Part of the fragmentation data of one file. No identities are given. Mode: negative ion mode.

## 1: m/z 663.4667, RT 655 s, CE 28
20-100% at m/z 663.467	96.959.
5-20% at m/z 379.195	381.210.
0-5% at m/z 73.945	380.199.

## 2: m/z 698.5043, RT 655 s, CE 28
20-100% at m/z 698.504	364.253.
5-20% at m/z 80.964	680.492	350.271	347.226	365.256	681.497.
0-5% at m/z 96.959.

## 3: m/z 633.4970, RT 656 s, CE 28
20-100% at m/z 96.959	633.497	631.480	365.256	366.252.
5-20% at m/z 364.253	353.179	98.955.

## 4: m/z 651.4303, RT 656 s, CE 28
20-100% at m/z 651.430.
5-20% at m/z 367.159.
0-5% at m/z 368.163	79.956	96.959.

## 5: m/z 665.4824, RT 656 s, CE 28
20-100% at m/z 665.481	96.959	381.210	663.467.
5-20% at m/z 382.214.
0-5% at m/z 73.945.

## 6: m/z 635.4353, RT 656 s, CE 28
20-100% at m/z 635.433	633.497	96.959.
5-20% at m/z 353.179.
0-5% at m/z 381.211	98.955	354.183	379.194.

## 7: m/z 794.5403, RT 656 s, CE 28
20-100% at m/z 794.540	464.284	465.287.
0-5% at m/z 466.285	96.959.

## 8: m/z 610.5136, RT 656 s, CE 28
20-100% at m/z 610.513	577.484	279.233	297.243	315.254	96.959	578.487	353.179.
5-20% at m/z 559.473	280.236	281.249	313.238	298.247	295.228	316.257	560.476	515.482	579.487.

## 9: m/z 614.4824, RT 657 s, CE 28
20-100% at m/z 80.964	614.483.
5-20% at m/z 532.510.
0-5% at m/z 533.513.

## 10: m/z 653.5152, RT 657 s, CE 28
20-100% at m/z 653.514.
5-20% at m/z 651.425	355.264	297.243	367.158.
0-5% at m/z 373.275	368.162	96.959	635.503	356.267	279.234.

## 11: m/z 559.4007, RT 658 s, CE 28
20-100% at m/z 559.400	175.039.
5-20% at m/z 160.016	176.043	383.353	193.050.

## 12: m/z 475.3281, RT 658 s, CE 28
20-100% at m/z 387.276	429.323	388.278	430.325.

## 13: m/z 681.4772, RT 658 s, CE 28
20-100% at m/z 681.477	96.959.
5-20% at m/z 397.205.
0-5% at m/z 679.459.
